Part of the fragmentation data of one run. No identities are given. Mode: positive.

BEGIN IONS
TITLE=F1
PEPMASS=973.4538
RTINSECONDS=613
973.4553 100
133.0840 10
147.0475 5
207.1036 5
163.0749 4
167.0515 4
231.1388 4
159.0978 3
144.0723 3
177.1086 3
119.0516 3
251.1277 3
971.4553 3
239.0932 2
134.0881 2
149.0454 2
89.0571 2
145.0680 2
191.0726 1
233.1196 1
239.1497 1
221.1356 1
971.9153 1
312.1811 1
END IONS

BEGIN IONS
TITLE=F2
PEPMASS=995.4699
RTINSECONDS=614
995.4677 100
133.0838 16
147.0455 13
207.1040 13
177.1139 11
119.0507 10
189.0917 10
89.0604 9
163.0762 8
251.1323 8
159.1017 5
233.1132 5
241.0875 5
221.1362 5
355.0703 5
149.0424 5
219.1245 4
397.2525 4
166.0930 4
992.9861 4
463.2447 3
115.0730 3
144.0882 3
END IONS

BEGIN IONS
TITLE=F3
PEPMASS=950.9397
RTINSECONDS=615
950.9413 100
207.1038 49
177.1098 38
147.0477 34
133.0846 34
145.0671 27
119.0530 25
163.0782 20
251.1306 19
167.0568 15
159.0991 15
233.1217 12
189.0912 10
221.1392 10
203.0934 8
175.0973 8
265.1678 8
322.1927 7
295.1519 7
239.0891 7
166.0903 7
202.1086 6
208.1017 6
225.0406 6
121.0554 6
639.3470 6
END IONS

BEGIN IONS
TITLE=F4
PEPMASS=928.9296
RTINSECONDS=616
928.9260 100
133.0845 31
147.0464 29
251.1296 20
207.1021 19
177.1095 14
163.0786 14
159.0994 12
221.1345 8
119.0552 7
189.0949 7
145.0670 6
239.0965 6
355.0726 5
208.1036 5
115.0741 5
225.0381 5
299.0609 4
184.0706 4
89.0573 4
295.1573 4
165.0556 3
301.0510 3
252.1367 3
203.1262 3
167.0578 3
233.1172 3
END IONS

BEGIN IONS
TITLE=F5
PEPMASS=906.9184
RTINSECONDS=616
906.9096 100
133.0837 19
163.0780 16
207.1041 13
177.1095 13
147.0451 12
189.0934 8
251.1307 8
89.0598 8
119.0507 7
145.0682 7
167.0498 6
233.1202 5
295.1569 4
159.1058 4
87.0408 3
355.0656 3
221.1300 3
165.0554 3
239.0924 3
225.0394 3
133.0624 2
191.0707 2
149.0444 2
252.1340 2
115.0642 2
231.1432 2
161.0995 2
END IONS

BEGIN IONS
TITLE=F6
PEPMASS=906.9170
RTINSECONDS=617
906.9114 100
133.0855 30
177.1119 12
119.0504 12
251.1298 12
207.0993 10
163.0795 10
145.0692 8
167.0566 7
355.0681 6
225.0414 6
147.0486 6
189.0883 6
159.0983 6
209.0959 5
356.0648 4
115.0736 4
191.0840 4
252.1314 4
287.1505 4
357.0675 3
119.0268 3
87.0457 3
END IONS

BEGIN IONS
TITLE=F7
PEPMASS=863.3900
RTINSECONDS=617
863.3873 100
133.0819 6
207.1034 5
147.0468 5
163.0777 4
89.0581 4
189.0933 4
177.1099 3
119.0513 3
159.0998 2
251.1311 2
239.0933 2
115.0734 1
249.1452 1
121.0332 1
167.0542 1
195.0523 1
203.1245 1
221.1365 1
299.0648 1
164.0820 1
240.0956 1
295.1499 1
END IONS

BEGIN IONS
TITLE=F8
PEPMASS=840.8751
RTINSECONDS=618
840.8741 100
133.0844 3
147.0469 3
207.1028 2
163.0796 2
119.0524 2
89.0587 2
251.1274 1
145.0653 1
239.0912 1
189.0943 1
240.0989 1
208.1100 1
252.1331 1
233.1175 1
221.1358 1
184.0714 1
299.0548 1
148.0487 1
END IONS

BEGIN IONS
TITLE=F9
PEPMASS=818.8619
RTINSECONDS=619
818.8605 100
184.0726 5
119.0527 2
147.0466 2
207.1047 2
133.0850 2
177.1095 2
159.1004 1
163.0746 1
189.0926 1
355.0652 1
225.0487 1
175.0955 1
251.1301 1
299.0632 1
239.0963 1
149.0673 1
167.0482 1
89.0604 1
143.0822 1
END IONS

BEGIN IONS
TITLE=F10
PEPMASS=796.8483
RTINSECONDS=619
796.8464 100
184.0717 11
133.0837 3
147.0441 2
207.1011 2
119.0535 2
167.0543 2
177.1074 2
251.1279 1
653.5353 1
355.0539 1
163.0867 1
189.0914 1
240.0982 1
116.0791 1
295.1541 1
721.4817 1
END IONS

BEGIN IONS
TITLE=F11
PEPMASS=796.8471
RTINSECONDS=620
796.8473 100
184.0713 10
119.0505 4
147.0472 4
133.0860 4
163.0766 3
239.0907 2
167.0554 2
207.1026 2
177.1093 1
299.0605 1
149.0450 1
144.0757 1
145.0692 1
794.5718 1
159.1022 1
755.5082 1
END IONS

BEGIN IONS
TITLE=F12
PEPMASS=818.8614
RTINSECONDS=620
818.8599 100
184.0729 7
133.0880 6
119.0516 6
147.0451 5
167.0558 3
225.0452 3
207.1043 3
163.0761 2
251.1262 2
239.0952 2
299.0548 2
189.0945 2
177.1079 2
145.0676 2
185.0807 1
208.1025 1
816.6176 1
278.1444 1
355.0561 1
89.0507 1
252.1338 1
END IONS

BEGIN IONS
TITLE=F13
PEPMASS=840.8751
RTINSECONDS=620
840.8755 100
207.1072 15
133.0844 12
163.0796 11
299.0617 10
721.4788 9
177.1130 7
120.0541 6
205.1227 6
146.9808 6
147.0432 6
184.0749 5
89.0563 5
780.5635 5
359.0284 5
781.5488 4
END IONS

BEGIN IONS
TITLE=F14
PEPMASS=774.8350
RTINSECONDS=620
774.8359 100
184.0706 9
385.2759 7
207.1008 6
239.0942 4
159.1013 3
133.0804 2
392.3055 2
147.0472 2
89.0603 2
163.0773 2
169.0367 2
145.0667 2
225.0386 2
115.0722 2
149.0470 2
595.4665 2
299.0663 2
146.9816 2
189.0976 2
166.0901 2
END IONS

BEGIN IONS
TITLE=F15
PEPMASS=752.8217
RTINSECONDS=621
752.8203 100
184.0711 15
163.0798 9
361.2649 6
147.0605 4
107.0927 4
177.1098 3
355.0713 3
168.0612 3
363.2838 3
239.0904 3
392.2650 3
END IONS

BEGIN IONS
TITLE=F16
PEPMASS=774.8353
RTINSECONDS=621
774.8336 100
184.0712 27
207.1063 10
225.0363 9
385.2714 8
147.0429 8
163.0823 8
239.0951 7
167.0578 6
307.2919 5
466.3334 5
299.0455 5
191.0732 5
116.0791 5
95.0870 4
107.0867 4
119.0408 4
103.0774 4
392.2832 4
END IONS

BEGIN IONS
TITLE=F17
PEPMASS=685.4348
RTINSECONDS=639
685.4370 100
613.5322 1
225.1021 1
END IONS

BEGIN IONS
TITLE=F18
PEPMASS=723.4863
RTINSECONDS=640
685.4312 100
551.3265 50
495.2659 49
607.3915 35
686.4438 20
552.3281 18
496.2721 17
608.3913 17
663.4542 17
439.2055 14
664.4510 11
609.3980 6
440.2075 5
703.4449 4
665.4543 4
133.0835 4
END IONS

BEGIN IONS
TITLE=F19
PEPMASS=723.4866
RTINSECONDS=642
685.4338 100
551.3273 52
495.2652 42
607.3911 37
686.4390 21
663.4540 18
496.2680 18
552.3342 16
608.3943 13
664.4566 13
439.2019 8
497.2783 4
609.3951 3
553.3278 3
END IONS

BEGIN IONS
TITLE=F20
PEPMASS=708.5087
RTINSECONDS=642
495.2613 100
551.3317 100
607.3903 69
552.3300 42
663.4511 33
608.3976 31
496.2679 30
439.2025 30
664.4686 22
553.3405 10
495.1765 10
551.2626 9
609.3841 9
177.1099 8
440.2068 7
607.2842 5
665.4651 5
251.1276 5
383.1454 5
327.0798 4
311.2966 4
497.2681 4
552.2527 4
END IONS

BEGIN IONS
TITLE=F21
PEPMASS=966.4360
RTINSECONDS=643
966.4338 100
147.0445 16
177.1111 13
189.0900 8
251.1254 8
159.0992 6
161.1181 5
164.0806 5
959.6434 4
133.0838 4
221.1287 4
END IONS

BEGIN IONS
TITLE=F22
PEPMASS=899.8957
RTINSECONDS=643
899.8929 100
207.0998 10
163.0763 7
133.0815 7
178.1105 5
251.1260 4
145.0390 4
247.1172 4
145.0690 4
144.0796 4
240.0940 4
223.0176 3
END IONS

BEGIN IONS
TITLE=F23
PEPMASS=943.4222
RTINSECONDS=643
943.4245 100
133.0830 8
115.0729 8
89.0571 6
145.0683 6
207.1051 6
177.1103 6
134.0909 5
163.0809 5
167.0581 5
119.0545 4
221.1307 3
226.0402 3
144.0762 3
148.0441 3
780.5479 3
END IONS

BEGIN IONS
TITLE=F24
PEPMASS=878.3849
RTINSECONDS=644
878.3833 100
217.1019 19
239.0870 5
147.0469 3
119.0488 3
133.0822 3
167.0521 3
134.0888 2
207.1006 2
506.0974 2
191.0735 2
END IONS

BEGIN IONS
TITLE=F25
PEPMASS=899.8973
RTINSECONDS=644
899.8959 100
133.0835 2
147.0419 2
239.0872 2
168.0502 2
163.0850 1
207.1012 1
189.0932 1
119.0505 1
177.1072 1
359.0365 1
629.7731 1
167.0554 1
199.0884 1
221.0783 1
251.1688 1
295.1136 1
END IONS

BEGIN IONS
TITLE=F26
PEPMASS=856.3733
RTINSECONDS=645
856.3658 100
133.0860 11
207.1033 10
119.0514 8
163.0794 5
177.1133 4
225.1281 4
430.0843 3
END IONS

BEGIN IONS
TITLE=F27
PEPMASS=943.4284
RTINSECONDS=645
943.4178 100
119.0518 20
207.1018 19
147.0455 15
133.0838 13
177.1089 13
163.0756 9
195.0475 8
END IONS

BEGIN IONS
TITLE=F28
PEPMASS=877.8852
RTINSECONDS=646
877.8835 100
217.1038 8
207.1029 8
133.0863 3
147.0444 3
163.0769 3
119.0517 2
225.0393 2
177.1105 2
239.0913 2
89.0620 2
251.1275 2
189.0909 1
218.1039 1
778.5275 1
808.5804 1
224.1065 1
END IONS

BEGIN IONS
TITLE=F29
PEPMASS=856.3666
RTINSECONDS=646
856.3691 100
133.0862 5
207.1027 4
89.0605 2
149.0421 2
163.0766 2
134.0878 2
148.0477 2
239.0952 2
251.1097 2
225.0067 2
177.1128 1
147.0472 1
505.0968 1
355.0687 1
267.1872 1
END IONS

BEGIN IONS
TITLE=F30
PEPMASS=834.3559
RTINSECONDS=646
834.3547 100
133.0851 5
147.0487 5
146.9795 4
239.0930 4
207.0992 3
281.0472 3
167.0517 2
189.0936 2
299.0590 2
163.0811 2
225.0371 2
649.5230 2
END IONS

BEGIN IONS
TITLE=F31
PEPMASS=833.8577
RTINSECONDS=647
833.8572 100
207.1069 6
146.9809 5
184.0734 5
167.0571 4
189.0923 4
239.0897 3
133.0856 3
147.0489 3
115.0571 2
402.1576 2
649.4874 2
119.0578 2
END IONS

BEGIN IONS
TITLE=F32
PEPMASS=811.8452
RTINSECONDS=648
811.8464 100
184.0725 39
119.0525 8
185.0783 6
750.5083 5
104.1071 4
147.0477 4
89.0603 4
177.1099 4
239.1001 4
809.6070 3
146.9794 3
604.5243 3
124.9994 3
END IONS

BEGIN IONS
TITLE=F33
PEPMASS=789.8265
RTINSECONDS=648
789.8318 100
184.0720 45
147.0470 10
185.0772 8
239.0941 7
236.1399 6
END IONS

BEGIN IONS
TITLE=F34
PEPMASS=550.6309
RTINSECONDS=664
550.6277 100
282.2847 5
270.9208 4
END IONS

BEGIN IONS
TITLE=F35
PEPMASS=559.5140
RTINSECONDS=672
559.5160 100
559.3939 9
559.3002 4
END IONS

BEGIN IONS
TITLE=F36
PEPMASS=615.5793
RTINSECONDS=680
615.5803 100
559.5206 7
559.4934 7
311.2889 4
END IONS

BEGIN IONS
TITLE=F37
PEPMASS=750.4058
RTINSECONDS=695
709.3818 100
711.3772 51
710.3794 51
712.3767 14
709.3017 9
386.9888 4
693.3511 4
125.0955 3
END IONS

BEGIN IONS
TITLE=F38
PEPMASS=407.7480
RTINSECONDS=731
184.0722 100
163.0141 65
189.0042 58
124.9995 41
185.0095 30
174.9875 27
203.0206 26
191.0021 23
140.9846 18
225.0401 17
157.0138 17
199.0267 17
170.9949 16
181.0246 14
86.0970 14
183.0313 13
176.9854 13
201.0059 12
169.0153 12
335.1631 11
167.0019 11
258.0038 11
130.9986 11
182.9912 10
205.0165 10
154.9999 10
159.0100 9
142.9800 9
END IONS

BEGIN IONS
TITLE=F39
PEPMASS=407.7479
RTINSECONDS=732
184.0722 100
163.0144 82
189.0051 51
124.9993 50
174.9890 34
191.0010 24
185.0105 24
181.0233 23
157.0140 22
203.0203 20
176.9845 20
86.0961 20
140.9846 19
169.0142 18
130.9996 17
335.1651 16
170.9932 14
225.0402 14
258.0011 14
201.0045 13
167.0350 13
187.0045 12
167.0002 12
183.0327 12
153.0196 12
142.9988 12
334.1678 11
205.0167 11
END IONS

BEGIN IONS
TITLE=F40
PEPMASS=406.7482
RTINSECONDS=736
335.1668 100
163.0132 59
333.1512 48
184.0716 42
124.9985 40
331.1315 22
336.1682 21
351.1642 19
181.0228 15
256.0000 13
86.0959 11
174.9881 10
189.0082 10
334.1642 10
225.0379 9
130.9993 9
178.9756 9
283.1081 9
255.0648 9
170.9944 8
347.1893 8
274.0142 8
183.0340 7
281.0961 7
98.9853 7
283.2580 6
207.0114 6
239.0574 6
END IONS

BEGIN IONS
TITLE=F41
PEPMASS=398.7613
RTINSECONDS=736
337.2025 100
319.1915 29
163.0156 23
133.9712 21
338.2066 17
184.0717 16
115.9589 15
331.2150 14
151.9797 13
355.2141 12
124.9982 7
181.0249 6
247.9308 6
116.9707 6
339.2186 6
313.2053 6
216.9765 6
332.2183 5
335.1900 5
356.2198 5
355.9545 4
373.9579 4
393.9724 4
331.9502 4
333.9477 4
131.9763 4
320.2047 4
351.9586 4
END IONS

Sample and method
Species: Homo sapiens
Instrument: maXis
Run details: material: plasma
Project: S aureus infection biomarkers
